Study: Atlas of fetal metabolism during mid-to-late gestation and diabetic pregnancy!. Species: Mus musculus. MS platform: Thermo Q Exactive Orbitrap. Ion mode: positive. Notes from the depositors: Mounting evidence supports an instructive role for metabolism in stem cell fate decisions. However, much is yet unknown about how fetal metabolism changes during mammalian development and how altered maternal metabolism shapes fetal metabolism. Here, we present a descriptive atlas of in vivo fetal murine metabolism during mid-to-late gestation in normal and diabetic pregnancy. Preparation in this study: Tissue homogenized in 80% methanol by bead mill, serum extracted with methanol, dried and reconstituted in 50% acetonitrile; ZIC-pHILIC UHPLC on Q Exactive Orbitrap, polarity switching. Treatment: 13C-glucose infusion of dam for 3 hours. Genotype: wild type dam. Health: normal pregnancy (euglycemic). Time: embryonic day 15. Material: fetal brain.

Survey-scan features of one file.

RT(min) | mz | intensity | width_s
5.25 | 191.055 | 6.3e4 | 19
5.25 | 426.186 | 5.2e4 | 19
5.25 | 409.171 | 4.9e4 | 15
5.25 | 443.228 | 4.3e4 | 22
5.25 | 129.066 | 3.8e4 | 28
5.25 | 246.133 | 2.5e4 | 47
5.30 | 315.158 | 2.5e5 | 31
5.30 | 139.050 | 1.3e5 | 22
5.30 | 261.144 | 1.3e5 | 28
5.30 | 512.173 | 9.6e4 | 19
5.30 | 483.118 | 7.9e4 | 19
5.30 | 184.071 | 7.4e4 | 25
5.30 | 327.007 | 6.3e4 | 65
5.30 | 428.080 | 5.2e4 | 12
5.30 | 380.130 | 5.0e4 | 19
5.30 | 182.048 | 4.0e4 | 19
5.30 | 138.012 | 3.9e4 | 28
5.30 | 199.063 | 3.7e4 | 22
5.30 | 261.084 | 3.6e4 | 16
5.30 | 342.201 | 3.6e4 | 31
5.30 | 538.095 | 3.2e4 | 28
5.30 | 410.123 | 3.1e4 | 12
5.30 | 287.015 | 2.9e4 | 22
5.30 | 188.055 | 2.8e4 | 25
5.30 | 353.191 | 2.7e4 | 28
5.30 | 512.098 | 2.4e4 | 19
5.30 | 123.055 | 2.3e4 | 41
5.30 | 224.185 | 2.3e4 | 34
5.30 | 759.569 | 2.3e4 | 43
5.30 | 141.113 | 2.3e4 | 28
5.30 | 401.247 | 1.8e4 | 34
5.30 | 345.057 | 1.7e4 | 19
5.35 | 212.178 | 2.0e5 | 28
5.35 | 212.084 | 1.7e5 | 56
5.35 | 239.008 | 1.4e5 | 28
5.35 | 212.112 | 1.3e5 | 28
5.35 | 279.029 | 1.2e5 | 19
5.35 | 371.157 | 1.2e5 | 25
5.35 | 226.074 | 1.1e5 | 25
5.35 | 445.060 | 9.8e4 | 31
5.35 | 192.050 | 9.0e4 | 28
5.35 | 120.065 | 7.2e4 | 65
5.35 | 431.064 | 6.9e4 | 25
5.35 | 623.123 | 6.5e4 | 15
5.35 | 295.128 | 6.3e4 | 22
5.35 | 466.119 | 6.1e4 | 22
5.35 | 301.011 | 5.9e4 | 31
5.35 | 322.052 | 5.5e4 | 19
5.35 | 232.094 | 5.5e4 | 12
5.35 | 501.055 | 5.4e4 | 19
5.35 | 509.115 | 4.9e4 | 19
5.35 | 245.089 | 4.3e4 | 22
5.35 | 613.172 | 4.3e4 | 16
5.35 | 382.092 | 4.1e4 | 15
5.35 | 439.052 | 4.0e4 | 19
5.35 | 509.042 | 3.8e4 | 15
5.35 | 177.075 | 3.7e4 | 12
5.35 | 406.181 | 3.7e4 | 37
5.35 | 359.184 | 3.5e4 | 22
5.35 | 101.060 | 3.4e4 | 22
5.35 | 191.111 | 3.0e4 | 40
5.35 | 232.118 | 3.0e4 | 34
5.35 | 165.031 | 2.9e4 | 15
5.35 | 82.989 | 2.9e4 | 15
5.35 | 634.165 | 2.8e4 | 19
5.35 | 158.154 | 2.8e4 | 40
5.35 | 228.196 | 2.7e4 | 53
5.35 | 252.144 | 2.6e4 | 34
5.35 | 215.139 | 2.6e4 | 49
5.35 | 450.095 | 2.6e4 | 12
5.35 | 667.085 | 2.4e4 | 22
5.35 | 461.034 | 2.1e4 | 19
5.35 | 408.087 | 2.0e4 | 15
5.40 | 455.180 | 2.6e5 | 25
5.40 | 348.141 | 1.9e5 | 19
5.40 | 645.106 | 1.1e5 | 22
5.40 | 197.058 | 8.5e4 | 25
5.40 | 200.975 | 7.8e4 | 22
5.40 | 119.070 | 5.2e4 | 22
5.40 | 201.023 | 5.0e4 | 22
5.40 | 212.051 | 4.9e4 | 28
5.40 | 409.082 | 4.9e4 | 19
5.40 | 527.052 | 3.7e4 | 22
5.40 | 452.123 | 3.7e4 | 12
5.40 | 656.147 | 3.6e4 | 37
5.40 | 164.067 | 3.6e4 | 37
5.40 | 104.082 | 2.8e4 | 28
5.40 | 203.102 | 2.6e4 | 53
5.40 | 214.126 | 2.5e4 | 44
5.40 | 162.022 | 2.2e4 | 40
5.40 | 639.089 | 2.2e4 | 12
5.40 | 201.013 | 1.9e4 | 15
5.46 | 224.112 | 1.7e5 | 34
5.46 | 396.108 | 1.2e5 | 19
5.46 | 201.021 | 8.5e4 | 28
5.46 | 192.159 | 8.4e4 | 22
5.46 | 254.124 | 7.8e4 | 15
5.46 | 192.086 | 6.0e4 | 25
5.46 | 245.016 | 5.6e4 | 43
5.46 | 212.053 | 5.5e4 | 31
5.46 | 529.218 | 5.4e4 | 15
5.46 | 201.086 | 5.1e4 | 31
5.46 | 322.160 | 4.6e4 | 19
5.46 | 526.161 | 4.5e4 | 12
5.46 | 217.154 | 4.5e4 | 28
5.46 | 266.123 | 4.3e4 | 25
5.46 | 631.108 | 4.1e4 | 15
5.46 | 518.175 | 4.1e4 | 12
5.46 | 182.102 | 3.5e4 | 19
5.46 | 212.078 | 3.4e4 | 31
5.46 | 176.092 | 3.4e4 | 40
5.46 | 243.992 | 3.3e4 | 19
5.46 | 104.060 | 3.1e4 | 19
5.46 | 325.160 | 3.0e4 | 25
5.46 | 201.159 | 2.8e4 | 28
5.46 | 343.153 | 2.7e4 | 12
5.46 | 193.133 | 2.5e4 | 43
5.46 | 244.117 | 2.4e4 | 37
5.46 | 386.166 | 2.4e4 | 15
5.46 | 429.244 | 2.0e4 | 28
5.46 | 308.090 | 2.0e4 | 49
5.46 | 174.149 | 1.9e4 | 22
5.46 | 176.037 | 1.9e4 | 25
5.51 | 212.062 | 2.0e5 | 25
5.51 | 292.150 | 1.3e5 | 19
5.51 | 422.104 | 9.1e4 | 19
5.51 | 158.045 | 8.9e4 | 22
5.51 | 312.165 | 8.8e4 | 19
5.51 | 215.094 | 7.8e4 | 47
5.51 | 398.166 | 3.6e4 | 16
5.51 | 188.128 | 3.6e4 | 56
5.51 | 500.295 | 3.3e4 | 25
5.51 | 421.107 | 3.1e4 | 12
5.51 | 317.980 | 2.9e4 | 12
5.51 | 404.984 | 2.7e4 | 40
5.51 | 318.071 | 2.7e4 | 12
5.51 | 238.128 | 2.1e4 | 15
5.51 | 244.110 | 1.9e4 | 25
5.51 | 434.105 | 1.7e4 | 16
5.56 | 204.086 | 2.8e5 | 31
5.56 | 356.217 | 1.9e5 | 25
5.56 | 339.175 | 1.6e5 | 19
5.56 | 130.046 | 1.3e5 | 19
5.56 | 238.074 | 9.3e4 | 19
5.56 | 118.093 | 8.6e4 | 25
5.56 | 186.076 | 6.2e4 | 31
5.56 | 334.175 | 4.0e4 | 12
5.56 | 500.081 | 3.4e4 | 16
5.56 | 244.191 | 2.6e4 | 22
5.56 | 196.096 | 2.1e4 | 22
5.56 | 365.206 | 1.4e4 | 19
5.61 | 118.091 | 2.6e5 | 25
5.61 | 212.129 | 2.0e5 | 43
5.61 | 212.175 | 1.6e5 | 37
5.61 | 84.081 | 1.6e5 | 22
5.61 | 212.011 | 1.5e5 | 31
5.61 | 373.171 | 1.5e5 | 16
5.61 | 351.175 | 1.3e5 | 19
5.61 | 304.149 | 1.0e5 | 19
5.61 | 164.074 | 4.8e4 | 19
5.61 | 245.076 | 4.5e4 | 22
5.61 | 300.191 | 4.1e4 | 19
5.61 | 152.036 | 3.5e4 | 13
5.61 | 212.138 | 3.5e4 | 28
5.61 | 352.170 | 3.5e4 | 19
5.61 | 104.099 | 2.8e4 | 37
5.61 | 72.097 | 2.6e4 | 16
5.61 | 356.146 | 2.5e4 | 13
5.61 | 197.053 | 2.4e4 | 22
5.61 | 435.207 | 2.1e4 | 13
5.61 | 100.040 | 1.8e4 | 16
5.66 | 118.083 | 2.3e5 | 25
5.66 | 118.054 | 2.0e5 | 19
5.66 | 119.083 | 1.6e5 | 16
5.66 | 395.141 | 1.5e5 | 16
5.66 | 130.101 | 1.5e5 | 16
5.66 | 130.069 | 1.5e5 | 16
5.66 | 212.059 | 1.3e5 | 16
5.66 | 118.104 | 1.3e5 | 22
5.66 | 130.081 | 1.0e5 | 19
5.66 | 266.074 | 9.2e4 | 37
5.66 | 255.119 | 5.9e4 | 16
5.66 | 176.128 | 5.8e4 | 37
5.66 | 368.217 | 5.6e4 | 25
5.66 | 153.040 | 5.3e4 | 22
5.66 | 153.053 | 5.0e4 | 22
5.66 | 130.080 | 4.5e4 | 16
5.66 | 127.050 | 4.3e4 | 19
5.66 | 130.159 | 4.1e4 | 22
5.66 | 272.089 | 4.0e4 | 13
5.66 | 223.074 | 3.3e4 | 22
5.66 | 130.093 | 3.0e4 | 13
5.66 | 155.010 | 2.9e4 | 19
5.66 | 196.063 | 2.6e4 | 19
5.66 | 259.165 | 2.4e4 | 19
5.66 | 235.092 | 2.2e4 | 13
5.72 | 194.102 | 1.8e5 | 40
5.72 | 117.068 | 1.8e5 | 12
5.72 | 267.058 | 1.3e5 | 25
5.72 | 244.079 | 7.1e4 | 40
5.72 | 212.135 | 4.5e4 | 47
5.72 | 130.106 | 4.5e4 | 16
5.72 | 212.108 | 3.7e4 | 25
5.72 | 319.113 | 3.6e4 | 19
5.72 | 378.132 | 3.3e4 | 25
5.72 | 257.074 | 2.9e4 | 19
5.72 | 282.048 | 2.0e4 | 13
5.77 | 316.115 | 2.8e5 | 19
5.77 | 166.072 | 1.7e5 | 28
5.77 | 359.155 | 1.3e5 | 19
5.77 | 337.160 | 1.1e5 | 19
5.77 | 216.123 | 4.7e4 | 28
5.82 | 173.092 | 2.3e5 | 31
5.82 | 245.149 | 2.0e5 | 19
5.82 | 321.141 | 4.8e4 | 15
5.82 | 90.092 | 4.3e4 | 31
5.82 | 786.159 | 4.0e4 | 19
5.87 | 354.201 | 1.5e5 | 28
5.87 | 286.175 | 1.2e5 | 40
5.87 | 309.147 | 1.1e5 | 25
5.87 | 160.034 | 6.5e4 | 31
5.87 | 381.179 | 5.2e4 | 16
5.87 | 211.105 | 4.1e4 | 19
5.87 | 350.155 | 3.4e4 | 19
5.87 | 428.239 | 2.7e4 | 19
5.92 | 160.097 | 2.0e5 | 28
5.92 | 174.038 | 1.9e5 | 28
5.92 | 117.040 | 1.8e5 | 28
5.92 | 232.131 | 9.4e4 | 16
5.92 | 190.012 | 6.7e4 | 28
5.92 | 171.089 | 6.0e4 | 28
5.92 | 231.227 | 4.0e4 | 22
5.92 | 70.064 | 4.0e4 | 25
5.92 | 70.059 | 2.4e4 | 16
5.98 | 253.115 | 8.0e4 | 22
5.98 | 163.053 | 5.8e4 | 56
5.98 | 170.033 | 4.5e4 | 22
5.98 | 188.074 | 4.1e4 | 16
5.98 | 168.069 | 3.9e4 | 56
5.98 | 224.058 | 3.6e4 | 19
6.02 | 250.050 | 2.0e5 | 47
6.02 | 147.044 | 2.0e5 | 19
6.02 | 182.056 | 1.0e5 | 19
6.02 | 219.133 | 7.6e4 | 37
6.02 | 154.026 | 7.3e4 | 28
6.02 | 112.087 | 6.0e4 | 197
6.02 | 244.129 | 5.3e4 | 25
6.02 | 330.168 | 3.7e4 | 34
6.02 | 333.129 | 3.5e4 | 13
6.02 | 440.204 | 3.4e4 | 16
6.02 | 70.072 | 2.7e4 | 16
6.08 | 297.144 | 2.3e5 | 19
6.08 | 123.044 | 1.8e5 | 19
6.08 | 284.098 | 1.6e5 | 25
6.08 | 119.049 | 1.5e5 | 25
6.08 | 182.108 | 1.5e5 | 22
6.08 | 229.154 | 1.5e5 | 25
6.08 | 182.015 | 1.4e5 | 25
6.08 | 158.092 | 1.2e5 | 25
6.08 | 254.123 | 1.1e5 | 24
6.08 | 306.080 | 9.7e4 | 22
6.08 | 231.170 | 9.4e4 | 19
6.08 | 157.097 | 7.4e4 | 47
6.08 | 272.079 | 7.0e4 | 28
6.08 | 498.279 | 5.9e4 | 28
6.08 | 225.087 | 5.6e4 | 19
6.08 | 369.212 | 5.4e4 | 24
6.08 | 155.043 | 5.4e4 | 16
6.08 | 261.120 | 2.6e4 | 22
6.13 | 198.089 | 2.5e5 | 18
6.13 | 220.037 | 1.4e5 | 18
6.13 | 363.154 | 9.9e4 | 18
6.13 | 411.145 | 8.1e4 | 15
6.13 | 326.013 | 6.3e4 | 25
6.13 | 183.078 | 5.8e4 | 22
6.13 | 273.129 | 4.9e4 | 24
6.13 | 279.100 | 3.5e4 | 15
6.13 | 91.286 | 3.4e4 | 19
6.18 | 161.092 | 2.4e5 | 24
6.18 | 200.058 | 2.3e5 | 22
6.18 | 160.155 | 1.5e5 | 12
6.18 | 182.145 | 1.4e5 | 25
6.18 | 160.110 | 1.3e5 | 18
6.18 | 122.062 | 1.3e5 | 31
6.18 | 122.087 | 1.2e5 | 25
6.18 | 393.168 | 1.1e5 | 28
6.18 | 250.144 | 1.0e5 | 18
6.18 | 122.090 | 1.0e5 | 18
6.18 | 116.097 | 9.9e4 | 18
6.18 | 350.101 | 6.0e4 | 18
6.18 | 217.107 | 3.6e4 | 286
6.23 | 162.099 | 1.8e5 | 22
6.23 | 160.126 | 1.6e5 | 12
6.23 | 226.045 | 1.5e5 | 34
6.23 | 160.139 | 1.2e5 | 22
6.23 | 188.035 | 1.1e5 | 18
6.23 | 273.122 | 1.0e5 | 18
6.23 | 160.112 | 9.8e4 | 28
6.23 | 160.160 | 6.8e4 | 22
6.28 | 122.097 | 1.0e5 | 41
6.28 | 360.212 | 4.8e4 | 34
6.28 | 104.043 | 3.9e4 | 25
6.33 | 160.126 | 1.9e5 | 19
6.33 | 123.078 | 1.8e5 | 25
6.33 | 213.063 | 1.7e5 | 15
6.33 | 203.139 | 1.6e5 | 25
6.33 | 162.093 | 1.5e5 | 16
6.33 | 144.063 | 1.4e5 | 25
6.33 | 162.096 | 1.4e5 | 22
6.33 | 279.158 | 9.8e4 | 216
6.33 | 102.092 | 7.1e4 | 34
6.33 | 296.181 | 6.8e4 | 16
6.33 | 292.186 | 5.3e4 | 25
6.33 | 112.076 | 4.1e4 | 22
6.33 | 103.039 | 3.7e4 | 16
6.38 | 162.123 | 2.5e5 | 31
6.38 | 122.046 | 2.4e5 | 41
6.38 | 407.110 | 1.9e5 | 22
6.38 | 116.040 | 1.8e5 | 47
6.38 | 144.102 | 1.1e5 | 22
6.38 | 201.087 | 5.6e4 | 13
6.38 | 247.128 | 4.8e4 | 35
6.44 | 596.215 | 2.8e5 | 29
6.44 | 160.187 | 1.6e5 | 28
6.44 | 136.061 | 5.9e4 | 60
6.44 | 257.149 | 4.1e4 | 41
6.44 | 146.980 | 4.1e4 | 31
6.49 | 279.118 | 4.4e4 | 19
6.49 | 236.150 | 3.8e4 | 16
6.49 | 283.282 | 3.6e4 | 41
6.49 | 330.169 | 3.2e4 | 19
6.49 | 270.119 | 2.8e4 | 22
6.49 | 150.076 | 2.6e4 | 19
6.54 | 269.039 | 1.2e5 | 19
6.54 | 139.018 | 6.1e4 | 84
6.54 | 230.042 | 4.7e4 | 16
6.54 | 104.099 | 4.5e4 | 19
6.54 | 156.102 | 3.8e4 | 19
6.54 | 104.074 | 2.3e4 | 29
6.54 | 74.097 | 1.5e4 | 16
6.60 | 180.086 | 2.2e5 | 19
6.60 | 167.048 | 1.2e5 | 22
6.60 | 259.092 | 9.3e4 | 22
6.60 | 262.128 | 8.8e4 | 19
6.60 | 209.077 | 3.5e4 | 35
6.60 | 213.016 | 3.5e4 | 19
6.60 | 204.086 | 3.4e4 | 32
6.60 | 275.134 | 2.9e4 | 19
6.60 | 185.056 | 2.8e4 | 13
6.60 | 334.139 | 2.4e4 | 16
6.60 | 198.097 | 2.2e4 | 13
6.60 | 272.133 | 2.1e4 | 13
6.60 | 150.112 | 2.0e4 | 22
6.60 | 256.263 | 1.9e4 | 16
6.65 | 192.050 | 1.8e5 | 29
6.65 | 220.063 | 1.4e5 | 22
6.65 | 225.071 | 1.1e5 | 32
6.65 | 102.055 | 9.7e4 | 10
6.65 | 204.098 | 6.8e4 | 22
6.65 | 413.096 | 6.5e4 | 19
6.65 | 168.076 | 5.3e4 | 22
6.65 | 330.129 | 4.5e4 | 16
6.65 | 104.043 | 4.2e4 | 22
6.65 | 203.052 | 4.1e4 | 26
6.65 | 342.201 | 4.1e4 | 22
6.65 | 164.067 | 3.9e4 | 26
6.65 | 208.045 | 3.2e4 | 32
6.65 | 169.035 | 3.0e4 | 13
6.65 | 137.046 | 2.9e4 | 41
6.65 | 305.127 | 2.9e4 | 19
6.65 | 351.157 | 2.8e4 | 16
6.65 | 202.071 | 2.7e4 | 29
6.65 | 250.074 | 2.4e4 | 19
6.65 | 104.082 | 2.3e4 | 22
6.65 | 246.133 | 2.2e4 | 32
6.65 | 171.138 | 2.1e4 | 29
6.65 | 118.053 | 1.9e4 | 22
6.65 | 380.111 | 1.8e4 | 13
6.71 | 315.158 | 2.5e5 | 47
6.71 | 76.040 | 6.6e4 | 44
6.71 | 248.112 | 6.5e4 | 19
6.71 | 210.061 | 6.5e4 | 22
6.71 | 533.194 | 5.2e4 | 16
6.71 | 254.069 | 5.0e4 | 26
6.71 | 200.113 | 4.6e4 | 16
6.71 | 189.106 | 4.1e4 | 16
6.71 | 440.205 | 4.1e4 | 35
6.71 | 329.100 | 3.8e4 | 19
6.71 | 183.043 | 3.7e4 | 29
6.71 | 261.155 | 3.3e4 | 16
6.71 | 208.078 | 3.2e4 | 16
6.71 | 228.196 | 3.2e4 | 32
6.71 | 401.176 | 3.0e4 | 29
6.71 | 487.212 | 2.4e4 | 16
6.71 | 360.139 | 2.2e4 | 32
6.71 | 244.117 | 2.0e4 | 32
6.71 | 555.175 | 2.0e4 | 13
6.71 | 366.070 | 2.0e4 | 13
6.71 | 505.222 | 1.9e4 | 29
6.71 | 192.086 | 1.6e4 | 13
